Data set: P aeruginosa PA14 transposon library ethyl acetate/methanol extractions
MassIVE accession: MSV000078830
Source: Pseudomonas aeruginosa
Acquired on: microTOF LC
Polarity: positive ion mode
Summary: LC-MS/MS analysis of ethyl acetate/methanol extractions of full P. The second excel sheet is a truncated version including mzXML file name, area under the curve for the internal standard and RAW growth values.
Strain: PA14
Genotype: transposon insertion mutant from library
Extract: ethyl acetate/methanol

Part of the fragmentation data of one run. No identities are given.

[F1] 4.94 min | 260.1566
[258.1447,0.23]
[235.9364,0.13]
[188.0708,0.43]
[175.0615,1.00]
[162.0512,0.42]
[159.0709,0.14]
[147.0551,0.12]
[146.0549,0.17]
[130.0687,0.18]

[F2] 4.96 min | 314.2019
[198.0898,0.21]
[188.0697,0.85]
[186.0811,0.30]
[185.0736,0.21]
[176.0676,0.29]
[175.0622,0.87]
[174.0519,0.37]
[172.0771,0.27]
[159.0667,1.00]
[146.0592,0.27]

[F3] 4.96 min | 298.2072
[198.0908,0.10]
[186.0911,0.20]
[185.0806,0.61]
[184.0735,1.00]
[173.0783,0.09]
[172.0750,0.37]
[168.0761,0.17]
[160.0764,0.13]
[159.0672,0.42]
[158.0597,0.05]

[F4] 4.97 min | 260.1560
[258.1456,0.15]
[220.9290,0.26]
[201.0648,0.14]
[188.0702,0.60]
[176.0677,0.18]
[175.0612,1.00]
[161.0386,0.17]
[147.0663,0.31]
[146.0598,0.14]
[67.0000,0.14]

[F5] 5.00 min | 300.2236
[298.2165,1.00]
[198.0913,0.03]
[186.0884,0.11]
[185.0811,0.22]
[184.0737,0.42]
[173.0798,0.12]
[172.0746,0.36]
[168.0804,0.03]
[160.0718,0.11]
[159.0673,0.51]

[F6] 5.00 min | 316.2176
[314.2108,1.00]
[189.0750,0.09]
[188.0681,0.25]
[186.0860,0.11]
[176.0647,0.11]
[175.0616,0.36]
[172.0742,0.13]
[162.0540,0.12]
[159.0657,0.45]
[146.0562,0.09]

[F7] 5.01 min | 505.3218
[269.2065,0.12]
[172.1354,0.14]
[171.1385,0.71]
[154.1284,0.14]
[153.1270,1.00]
[136.1205,0.14]
[135.1142,0.42]
[111.1184,0.11]
[97.0636,0.21]
[93.0678,0.12]

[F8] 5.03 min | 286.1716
[202.0849,0.06]
[201.0777,0.08]
[189.0757,0.06]
[188.0688,0.18]
[187.0565,0.13]
[186.0538,1.00]
[175.0606,0.60]
[174.0518,0.08]
[147.0648,0.06]
[146.0595,0.23]

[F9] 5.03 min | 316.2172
[314.2080,1.00]
[227.0923,0.06]
[189.0728,0.07]
[188.0681,0.27]
[186.0868,0.15]
[175.0616,0.36]
[172.0770,0.06]
[159.0679,0.38]
[158.0601,0.08]
[146.0582,0.20]

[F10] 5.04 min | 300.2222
[298.2146,1.00]
[187.0905,0.05]
[186.0889,0.10]
[185.0805,0.29]
[184.0731,0.42]
[172.0756,0.38]
[168.0832,0.05]
[160.0693,0.13]
[159.0669,0.49]
[130.0619,0.05]

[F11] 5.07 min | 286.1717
[202.0865,0.07]
[200.0719,0.06]
[189.0753,0.11]
[188.0699,0.28]
[187.0583,0.10]
[186.0541,1.00]
[176.0690,0.06]
[175.0624,0.55]
[147.0696,0.11]
[146.0568,0.08]

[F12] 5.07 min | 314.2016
[312.1925,0.21]
[245.1044,0.25]
[189.0802,0.25]
[188.0696,0.74]
[176.0660,0.30]
[175.0605,1.00]
[172.0738,0.25]
[162.0538,0.31]
[159.0666,0.70]
[146.0600,0.77]

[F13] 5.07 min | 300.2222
[298.2172,1.00]
[198.0887,0.07]
[186.0934,0.06]
[185.0843,0.13]
[184.0745,0.39]
[173.0818,0.17]
[172.0761,0.23]
[168.0774,0.05]
[160.0681,0.10]
[159.0689,0.33]

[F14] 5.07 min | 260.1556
[258.1460,0.15]
[188.0740,0.29]
[186.0519,0.31]
[175.0588,1.00]
[162.0518,0.29]
[160.0737,0.13]
[159.0715,0.13]
[147.0665,0.34]
[146.0610,0.13]
[119.0666,0.13]

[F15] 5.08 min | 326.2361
[324.2326,1.00]
[201.1107,0.18]
[198.0901,0.18]
[190.0338,0.18]
[184.0736,0.34]
[173.0765,0.19]
[172.0722,0.53]
[160.0787,0.24]
[159.0653,0.31]
[146.0294,0.19]

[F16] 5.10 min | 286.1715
[200.0696,0.13]
[189.0776,0.08]
[188.0693,0.27]
[187.0574,0.11]
[186.0538,1.00]
[176.0697,0.08]
[175.0630,0.62]
[174.0542,0.12]
[147.0672,0.07]
[146.0572,0.18]

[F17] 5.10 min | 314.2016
[312.2159,0.23]
[245.1066,0.30]
[200.0667,0.23]
[188.0708,0.61]
[186.0840,0.38]
[175.0619,1.00]
[172.0800,0.24]
[162.0526,0.22]
[159.0668,0.54]
[146.0605,0.26]

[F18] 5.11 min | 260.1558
[216.1144,0.06]
[189.0835,0.06]
[188.0725,0.28]
[187.0522,0.09]
[186.0527,0.14]
[175.0617,1.00]
[172.0770,0.09]
[159.0686,0.09]
[147.0646,0.31]
[146.0596,0.35]

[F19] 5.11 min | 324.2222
[213.1207,0.48]
[198.0923,0.94]
[191.0255,0.40]
[190.0266,0.87]
[185.0784,0.69]
[184.0773,0.77]
[178.0339,0.38]
[173.0780,0.44]
[172.0708,1.00]
[159.0685,0.86]

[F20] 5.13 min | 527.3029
[383.2626,0.09]
[382.2513,0.13]
[381.2598,1.00]
[358.1977,0.22]
[357.1874,0.74]
[211.1278,0.88]
[203.0858,0.11]
[187.0586,0.13]
[172.1439,0.10]
[169.0469,0.13]

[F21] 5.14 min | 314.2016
[312.1995,0.33]
[245.1022,0.24]
[227.0875,0.18]
[188.0699,0.60]
[186.0898,0.21]
[175.0583,1.00]
[172.0738,0.21]
[162.0516,0.20]
[159.0664,0.33]
[146.0611,0.29]

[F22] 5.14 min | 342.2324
[340.2242,0.27]
[324.2323,0.36]
[254.1437,0.22]
[225.1177,0.22]
[198.0963,0.23]
[183.0668,0.34]
[176.0716,0.29]
[172.0777,0.62]
[162.0518,0.67]
[159.0635,1.00]

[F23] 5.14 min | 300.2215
[298.2157,1.00]
[254.2758,0.05]
[186.0894,0.08]
[185.0819,0.14]
[184.0732,0.25]
[172.0746,0.21]
[168.0809,0.09]
[160.1000,0.05]
[159.0661,0.22]
[158.9989,0.04]

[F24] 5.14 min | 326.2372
[324.2294,1.00]
[199.0968,0.15]
[198.0903,0.37]
[190.0299,0.14]
[185.0805,0.14]
[184.0726,0.24]
[173.0785,0.19]
[172.0714,0.62]
[160.0733,0.13]
[159.0663,0.31]

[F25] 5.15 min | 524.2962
[381.2573,0.36]
[357.1843,1.00]
[306.1293,0.24]
[263.1156,0.26]
[211.1297,0.20]
[203.0312,0.20]
[187.0555,0.32]
[171.1418,0.78]
[153.1261,0.39]
[71.0506,0.23]

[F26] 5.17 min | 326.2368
[324.2283,1.00]
[198.0895,0.37]
[186.0910,0.17]
[185.0817,0.14]
[184.0750,0.36]
[182.0972,0.13]
[173.0818,0.30]
[172.0748,0.95]
[160.0717,0.15]
[159.0653,0.59]

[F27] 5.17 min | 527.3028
[382.2688,0.22]
[381.2581,1.00]
[379.2181,0.12]
[357.1885,0.54]
[287.1071,0.11]
[281.0586,0.10]
[263.0408,0.12]
[212.1307,0.12]
[211.1293,0.60]
[169.0464,0.14]

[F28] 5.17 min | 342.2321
[324.2304,0.17]
[244.1237,0.26]
[198.0848,0.19]
[197.0723,0.22]
[188.0771,0.20]
[186.0849,0.25]
[177.0384,0.35]
[173.0806,0.24]
[172.0753,0.47]
[159.0662,1.00]

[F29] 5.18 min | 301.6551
[286.1790,0.35]
[230.1186,0.23]
[202.0909,0.29]
[186.0625,0.23]
[185.0820,0.31]
[175.0601,0.64]
[173.0799,0.47]
[172.0772,0.86]
[159.0669,1.00]
[110.9874,0.22]

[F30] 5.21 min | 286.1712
[201.0718,0.08]
[200.0686,0.10]
[189.0744,0.05]
[188.0661,0.18]
[187.0540,0.06]
[186.0534,1.00]
[176.0690,0.10]
[175.0609,0.59]
[174.0523,0.06]
[146.0590,0.11]

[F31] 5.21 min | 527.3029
[383.2602,0.12]
[382.2589,0.20]
[381.2586,0.95]
[358.1896,0.25]
[357.1843,0.69]
[283.1248,0.10]
[245.0308,0.11]
[211.1298,1.00]
[187.0557,0.27]
[170.0455,0.12]

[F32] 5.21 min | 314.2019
[263.1124,0.59]
[245.1068,0.87]
[227.0905,0.56]
[203.0503,0.31]
[189.0652,0.26]
[188.0704,0.64]
[186.0607,0.35]
[184.0688,0.33]
[175.0654,1.00]
[146.0554,0.27]

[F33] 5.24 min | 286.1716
[202.0874,0.07]
[201.0792,0.06]
[200.0670,0.09]
[188.0651,0.29]
[187.0562,0.13]
[186.0531,1.00]
[176.0651,0.13]
[175.0616,0.59]
[159.0714,0.07]
[146.0567,0.09]

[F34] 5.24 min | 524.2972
[397.2268,0.18]
[381.2619,0.60]
[357.1896,1.00]
[349.1541,0.23]
[329.1302,0.19]
[263.0500,0.15]
[245.0443,0.26]
[211.1315,0.40]
[203.0949,0.14]
[153.1298,0.41]

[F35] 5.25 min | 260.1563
[258.1368,0.17]
[189.0757,0.14]
[188.0694,0.19]
[186.0589,0.25]
[185.0645,0.13]
[176.0629,0.46]
[175.0634,1.00]
[172.0687,0.26]
[163.0838,0.13]
[147.0677,0.14]

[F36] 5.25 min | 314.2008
[263.1090,0.35]
[246.1077,0.23]
[245.1076,0.97]
[227.0943,0.49]
[212.0700,0.30]
[209.0854,0.39]
[203.0802,0.32]
[188.0697,0.51]
[186.0548,0.28]
[175.0645,1.00]

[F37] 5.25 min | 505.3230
[172.1444,0.04]
[171.1364,0.42]
[154.1295,0.10]
[153.1259,1.00]
[136.1207,0.05]
[135.1156,0.24]
[111.1085,0.04]
[109.0977,0.04]
[97.0637,0.09]
[95.0851,0.03]

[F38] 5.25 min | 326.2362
[324.2270,1.00]
[198.0874,0.46]
[190.0293,0.19]
[185.0819,0.18]
[184.0705,0.42]
[183.0697,0.25]
[173.0804,0.15]
[172.0708,0.60]
[159.0713,0.36]
[146.0216,0.21]

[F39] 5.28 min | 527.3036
[382.2625,0.16]
[381.2596,1.00]
[358.1889,0.11]
[357.1876,0.69]
[317.1233,0.07]
[305.1249,0.09]
[245.1049,0.11]
[212.1337,0.09]
[211.1296,0.67]
[169.0500,0.08]

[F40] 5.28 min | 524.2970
[409.1770,0.18]
[391.1717,0.16]
[381.2606,1.00]
[357.1877,0.80]
[245.1132,0.18]
[245.0297,0.19]
[211.1281,0.79]
[171.1389,0.25]
[153.1266,0.50]
[135.1159,0.16]

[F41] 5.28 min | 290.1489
[288.1938,1.00]
[287.1827,0.05]
[245.1050,0.07]
[227.0971,0.07]
[188.0662,0.06]
[176.0717,0.08]
[175.0638,0.16]
[147.0656,0.06]
[146.0586,0.06]
[120.0444,0.05]

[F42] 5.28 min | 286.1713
[202.0884,0.15]
[201.0716,0.17]
[189.0690,0.20]
[188.0705,0.30]
[186.0528,1.00]
[175.0626,0.99]
[174.0595,0.16]
[159.0634,0.18]
[147.0647,0.31]
[146.0621,0.22]

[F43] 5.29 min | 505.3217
[189.1467,0.05]
[172.1374,0.08]
[171.1371,0.49]
[154.1292,0.12]
[153.1267,1.00]
[135.1156,0.41]
[111.1094,0.06]
[109.1007,0.06]
[107.0865,0.07]
[97.0644,0.07]

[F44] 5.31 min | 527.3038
[382.2657,0.19]
[381.2623,1.00]
[358.1901,0.14]
[357.1851,0.88]
[305.1208,0.08]
[263.1260,0.12]
[227.0947,0.11]
[212.1312,0.14]
[211.1281,0.77]
[187.0570,0.13]

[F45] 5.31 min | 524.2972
[397.2311,0.15]
[381.2602,1.00]
[357.1902,0.67]
[305.1227,0.16]
[263.1172,0.15]
[263.0464,0.14]
[227.0923,0.16]
[211.1297,0.82]
[171.1331,0.26]
[153.1268,0.36]

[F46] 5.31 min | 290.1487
[288.1945,1.00]
[233.1939,0.04]
[227.0946,0.05]
[207.0565,0.04]
[188.0665,0.05]
[176.0633,0.04]
[175.0623,0.43]
[147.0710,0.07]
[133.0520,0.04]
[130.0619,0.04]

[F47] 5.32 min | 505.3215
[172.1398,0.07]
[171.1369,0.67]
[154.1302,0.13]
[153.1265,1.00]
[135.1165,0.27]
[111.1172,0.09]
[107.0866,0.05]
[97.0611,0.08]
[95.0853,0.07]
[93.0669,0.05]

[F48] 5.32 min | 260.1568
[188.1994,0.14]
[188.0700,0.26]
[176.0633,0.42]
[175.0632,1.00]
[174.0598,0.17]
[161.0228,0.19]
[159.0634,0.28]
[147.0633,0.39]
[146.0601,0.51]
[135.0519,0.21]

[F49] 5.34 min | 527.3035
[409.1784,0.14]
[382.2591,0.23]
[381.2589,1.00]
[358.1973,0.28]
[357.1884,0.81]
[263.1133,0.24]
[245.0309,0.16]
[212.1373,0.14]
[211.1293,0.99]
[187.0599,0.12]

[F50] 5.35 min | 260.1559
[258.1509,0.30]
[239.2583,0.28]
[207.0567,0.27]
[200.0838,0.29]
[188.0674,1.00]
[186.0531,0.30]
[182.0852,0.26]
[175.0639,1.00]
[147.0711,0.73]
[146.0623,0.88]

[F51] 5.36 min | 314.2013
[263.1196,0.60]
[245.1027,0.94]
[227.0959,0.71]
[209.0829,0.42]
[189.0467,0.44]
[188.0703,1.00]
[175.0637,0.71]
[171.0550,0.44]
[170.0929,0.83]
[168.0789,0.41]

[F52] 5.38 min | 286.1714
[202.0807,0.13]
[200.0746,0.21]
[189.0803,0.10]
[188.0696,0.12]
[187.0547,0.10]
[186.0535,1.00]
[175.0623,0.77]
[162.0558,0.10]
[147.0650,0.28]
[146.0565,0.19]

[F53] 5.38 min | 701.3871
[555.3424,0.39]
[531.2629,0.15]
[503.2427,0.28]
[437.1993,0.16]
[410.3077,0.17]
[409.2925,0.73]
[357.1854,0.15]
[333.1062,0.27]
[315.1068,1.00]
[211.1302,0.27]

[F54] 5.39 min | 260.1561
[189.0661,0.31]
[188.0722,0.24]
[186.0593,0.25]
[176.0671,0.47]
[175.0607,1.00]
[159.0553,0.21]
[158.0601,0.56]
[148.0699,0.46]
[147.0710,0.22]
[146.0555,0.48]

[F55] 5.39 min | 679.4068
[217.1797,0.12]
[200.1724,0.11]
[199.1669,0.62]
[182.1587,0.14]
[181.1580,1.00]
[171.1373,0.51]
[163.1447,0.36]
[154.1286,0.09]
[153.1266,0.77]
[129.0563,0.10]

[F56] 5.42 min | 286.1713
[202.0794,0.18]
[200.0707,0.12]
[198.0936,0.14]
[189.0766,0.13]
[188.0648,0.32]
[187.0619,0.14]
[186.0531,1.00]
[176.0662,0.11]
[175.0625,0.74]
[146.0563,0.11]

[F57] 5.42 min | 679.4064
[275.1044,0.25]
[239.0875,0.28]
[199.1682,0.45]
[189.1435,0.21]
[181.1561,1.00]
[171.1368,0.55]
[163.1470,0.39]
[154.1309,0.21]
[153.1265,0.65]
[135.1164,0.29]

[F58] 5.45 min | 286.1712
[202.0885,0.26]
[198.0943,0.12]
[188.0665,0.15]
[187.0556,0.11]
[186.0528,1.00]
[176.0638,0.15]
[175.0641,0.47]
[174.0570,0.25]
[159.0628,0.12]
[147.0676,0.17]

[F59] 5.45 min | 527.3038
[509.3219,0.35]
[382.2637,0.33]
[381.2551,1.00]
[358.1903,0.20]
[357.1911,0.45]
[297.1525,0.18]
[211.1326,0.64]
[180.0785,0.15]
[169.0449,0.18]
[153.1311,0.17]

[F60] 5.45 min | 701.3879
[631.8544,0.21]
[555.3453,0.40]
[411.2998,0.21]
[410.2914,0.46]
[409.2933,1.00]
[333.1178,0.27]
[316.1054,0.35]
[315.1023,0.49]
[211.1424,0.37]
[169.0430,0.24]

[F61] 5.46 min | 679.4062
[239.0912,0.28]
[199.1692,0.79]
[181.1555,0.68]
[171.1385,0.46]
[164.1492,0.26]
[163.1519,0.39]
[153.1266,1.00]
[153.0538,0.30]
[147.0637,0.18]
[111.0432,0.24]

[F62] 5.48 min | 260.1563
[200.0728,0.11]
[188.0775,0.09]
[187.0619,0.13]
[186.0582,0.09]
[175.0630,1.00]
[172.0776,0.11]
[161.0475,0.10]
[146.0528,0.14]
[133.0523,0.09]
[130.0622,0.13]

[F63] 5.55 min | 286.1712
[200.0680,0.12]
[189.0714,0.20]
[188.0679,0.52]
[187.0554,0.19]
[186.0552,1.00]
[176.0699,0.30]
[175.0600,0.89]
[174.0559,0.22]
[172.0769,0.10]
[146.0576,0.38]

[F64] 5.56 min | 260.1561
[258.1475,0.06]
[228.1018,0.08]
[221.0714,0.08]
[203.0737,0.11]
[188.0694,0.08]
[184.0772,0.07]
[176.0630,0.12]
[175.0593,1.00]
[147.0692,0.16]
[146.0578,0.09]

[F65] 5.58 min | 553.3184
[408.2721,0.26]
[407.2765,0.91]
[357.1854,1.00]
[289.1304,0.09]
[271.1165,0.10]
[229.1361,0.09]
[212.1319,0.10]
[211.1286,0.72]
[187.0563,0.16]
[169.0490,0.11]

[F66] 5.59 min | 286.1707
[202.0834,0.21]
[200.0741,0.28]
[189.0738,0.22]
[188.0654,0.55]
[186.0520,1.00]
[184.0804,0.15]
[175.0637,0.55]
[159.0460,0.12]
[147.0675,0.14]
[130.0692,0.12]

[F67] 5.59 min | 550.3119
[407.2798,0.68]
[357.1851,1.00]
[328.1481,0.20]
[271.1176,0.22]
[263.0483,0.21]
[254.1101,0.23]
[245.0280,0.20]
[211.1319,0.83]
[179.1425,0.21]
[85.0284,0.23]

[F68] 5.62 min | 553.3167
[409.2885,0.12]
[408.2757,0.12]
[407.2729,1.00]
[357.1878,0.94]
[340.3253,0.20]
[304.1920,0.11]
[237.1429,0.26]
[212.1273,0.16]
[211.1268,0.50]
[153.1306,0.11]

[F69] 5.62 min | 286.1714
[202.0818,0.09]
[200.0722,0.20]
[189.0748,0.12]
[188.0723,0.18]
[187.0603,0.07]
[186.0530,1.00]
[176.0638,0.06]
[175.0619,0.72]
[174.0531,0.17]
[83.0767,0.05]

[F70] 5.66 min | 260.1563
[246.1114,0.26]
[245.1104,0.31]
[227.0939,0.38]
[221.0760,0.24]
[212.8750,0.17]
[189.0436,0.24]
[186.0496,0.24]
[176.0631,0.18]
[175.0614,1.00]
[146.0369,0.18]

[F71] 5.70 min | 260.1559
[221.0690,0.16]
[190.0840,0.15]
[189.0701,0.16]
[185.0645,0.23]
[175.0625,1.00]
[172.0686,0.19]
[162.0516,0.18]
[147.0656,0.15]
[146.0574,0.37]
[135.1185,0.19]

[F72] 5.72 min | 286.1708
[202.0786,0.11]
[201.0812,0.08]
[200.0696,0.09]
[188.0740,0.34]
[187.0554,0.14]
[186.0524,1.00]
[175.0606,0.70]
[174.0514,0.11]
[147.0744,0.09]
[146.0627,0.16]

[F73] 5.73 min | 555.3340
[553.3298,0.37]
[411.2046,0.37]
[410.2973,0.36]
[409.2929,1.00]
[407.2665,0.38]
[385.2122,0.27]
[357.1855,0.71]
[268.1648,0.30]
[211.1319,0.63]
[169.0436,0.31]

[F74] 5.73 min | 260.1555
[258.1491,0.27]
[212.1502,0.17]
[207.0562,0.20]
[203.0584,0.34]
[189.0746,0.22]
[177.0625,0.17]
[175.0627,1.00]
[174.0841,0.27]
[147.0708,0.17]
[146.0522,0.24]

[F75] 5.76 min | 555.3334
[409.2901,0.86]
[407.2858,0.23]
[385.2153,0.29]
[358.1893,0.29]
[357.1878,0.95]
[340.3133,0.16]
[239.1567,0.16]
[212.1317,0.25]
[211.1300,1.00]
[185.0140,0.16]

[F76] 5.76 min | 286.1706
[228.0922,0.07]
[202.0892,0.09]
[189.0733,0.11]
[188.0759,0.09]
[186.0526,1.00]
[176.0746,0.09]
[175.0620,0.58]
[174.0541,0.19]
[162.0465,0.07]
[146.0600,0.13]

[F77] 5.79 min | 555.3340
[553.3158,0.10]
[410.2966,0.19]
[409.2887,1.00]
[385.2227,0.29]
[357.1833,0.56]
[273.1410,0.12]
[239.1563,0.17]
[211.1288,0.49]
[187.0493,0.15]
[169.0491,0.10]

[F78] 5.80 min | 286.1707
[200.0676,0.12]
[199.0549,0.12]
[189.0730,0.18]
[188.0706,0.39]
[187.0552,0.14]
[186.0536,1.00]
[176.0608,0.18]
[175.0621,0.66]
[160.0538,0.09]
[146.0555,0.31]

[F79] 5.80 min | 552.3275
[409.2942,1.00]
[385.2147,0.34]
[357.1875,0.77]
[333.1516,0.13]
[273.1406,0.14]
[245.0309,0.15]
[239.1616,0.18]
[227.0925,0.22]
[211.1334,0.28]
[181.1513,0.15]

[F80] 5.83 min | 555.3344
[410.2885,0.35]
[409.2926,1.00]
[385.2162,0.40]
[358.1832,0.16]
[357.1867,0.86]
[273.1407,0.12]
[239.1595,0.20]
[211.1285,0.73]
[187.0570,0.18]
[169.0493,0.25]

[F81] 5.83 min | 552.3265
[409.2912,1.00]
[385.2152,0.15]
[357.1855,0.56]
[273.1357,0.15]
[263.1180,0.15]
[239.1614,0.19]
[211.1301,0.69]
[158.9965,0.12]
[153.1216,0.13]
[129.0552,0.17]

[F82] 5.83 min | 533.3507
[199.1660,0.43]
[181.1560,0.93]
[171.1364,0.49]
[163.1466,0.72]
[153.1260,1.00]
[135.1150,0.39]
[111.1139,0.12]
[109.1005,0.13]
[107.0855,0.10]
[97.0620,0.10]

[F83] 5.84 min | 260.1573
[244.1704,0.41]
[189.0750,0.23]
[186.0545,0.40]
[176.0634,0.19]
[175.0619,1.00]
[163.0514,0.22]
[147.0680,0.33]
[146.0679,0.17]
[133.0520,0.30]
[104.0552,0.19]

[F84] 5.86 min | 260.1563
[258.1475,0.26]
[203.0402,0.33]
[186.0598,0.37]
[176.0631,0.34]
[175.0580,1.00]
[168.1695,0.45]
[159.0551,0.36]
[147.0649,0.94]
[146.0572,0.32]
[133.0518,0.30]

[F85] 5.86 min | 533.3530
[199.1669,0.48]
[181.1555,0.80]
[171.1373,0.53]
[164.1436,0.13]
[163.1466,0.61]
[153.1270,1.00]
[135.1141,0.27]
[111.1174,0.12]
[109.0951,0.10]
[95.0832,0.27]

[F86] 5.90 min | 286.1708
[202.0802,0.29]
[189.0746,0.25]
[188.0695,0.34]
[187.0554,0.21]
[186.0514,1.00]
[176.0630,0.17]
[175.0616,0.88]
[174.0541,0.22]
[159.0712,0.18]
[147.0641,0.21]

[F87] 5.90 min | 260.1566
[245.1759,0.13]
[243.2675,0.12]
[199.0905,0.15]
[188.0623,0.25]
[187.0641,0.13]
[186.0533,0.54]
[176.0650,0.48]
[175.0625,1.00]
[159.0660,0.19]
[146.0599,0.12]

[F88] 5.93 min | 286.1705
[202.0815,0.15]
[198.0755,0.09]
[189.0700,0.09]
[188.0702,0.39]
[187.0570,0.13]
[186.0511,0.66]
[176.0653,0.16]
[175.0627,1.00]
[158.0619,0.17]
[147.0672,0.14]

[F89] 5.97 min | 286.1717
[200.0680,0.12]
[188.0723,0.13]
[187.0543,0.21]
[186.0541,1.00]
[176.0654,0.13]
[175.0607,0.58]
[159.0667,0.12]
[147.0677,0.15]
[130.0689,0.16]
[118.0598,0.12]

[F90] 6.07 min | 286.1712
[202.0806,0.40]
[201.0773,0.11]
[200.0677,0.17]
[190.0760,0.17]
[189.0803,0.14]
[188.0705,0.28]
[187.0590,0.17]
[186.0535,1.00]
[175.0637,0.56]
[147.0658,0.20]

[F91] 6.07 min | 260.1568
[200.0984,0.18]
[188.0688,0.68]
[175.0623,1.00]
[148.0626,0.27]
[147.0637,0.41]
[146.0547,0.26]
[134.0542,0.14]
[130.0695,0.15]

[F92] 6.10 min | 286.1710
[214.0831,0.23]
[200.0658,0.11]
[188.0697,0.42]
[187.0500,0.12]
[186.0533,0.54]
[184.0715,0.13]
[175.0618,1.00]
[172.0731,0.12]
[159.0508,0.12]
[146.0593,0.14]

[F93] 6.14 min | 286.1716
[202.0809,0.13]
[201.0770,0.09]
[200.0751,0.08]
[189.0715,0.11]
[188.0712,0.22]
[186.0527,1.00]
[176.0661,0.14]
[175.0641,0.49]
[147.0654,0.13]
[146.0616,0.16]

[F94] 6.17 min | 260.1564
[254.9064,0.13]
[227.0922,0.10]
[189.0660,0.15]
[188.0693,0.66]
[186.0618,0.19]
[176.0717,0.09]
[175.0605,1.00]
[159.0633,0.16]
[158.0600,0.14]
[155.9913,0.13]

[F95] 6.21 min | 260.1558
[258.1382,0.27]
[188.0767,0.19]
[186.0477,0.36]
[176.0699,0.32]
[175.0583,1.00]
[173.0733,0.21]
[162.0596,0.24]
[147.0630,0.37]
[146.0599,0.35]
[134.0536,0.19]

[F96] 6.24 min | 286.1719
[202.0825,0.17]
[201.0725,0.12]
[188.0667,0.30]
[187.0556,0.16]
[186.0569,1.00]
[184.0777,0.10]
[175.0620,0.71]
[174.0564,0.20]
[159.0717,0.10]
[146.0632,0.11]

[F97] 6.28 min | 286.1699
[243.1396,0.13]
[198.0944,0.23]
[189.0668,0.14]
[188.0729,0.24]
[186.0546,1.00]
[177.0634,0.15]
[175.0647,0.99]
[159.0656,0.12]
[147.0638,0.21]
[132.0471,0.13]

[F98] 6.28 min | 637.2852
[582.2423,0.24]
[581.2446,1.00]
[525.1829,0.17]
[469.1140,0.12]
[393.0840,0.32]
[338.0264,0.14]
[337.0233,0.58]
[239.0541,0.12]
[175.0168,0.12]
[163.0173,0.11]

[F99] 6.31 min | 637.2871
[583.2474,0.09]
[582.2461,0.25]
[581.2428,1.00]
[526.1766,0.23]
[525.1790,0.49]
[469.1198,0.14]
[393.0880,0.48]
[337.0216,0.89]
[239.0497,0.09]
[147.1163,0.28]

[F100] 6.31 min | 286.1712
[202.0944,0.18]
[200.0700,0.19]
[188.0734,0.44]
[187.0496,0.24]
[186.0558,0.55]
[175.0630,1.00]
[172.0694,0.21]
[168.0794,0.16]
[146.0626,0.26]
[130.0623,0.20]
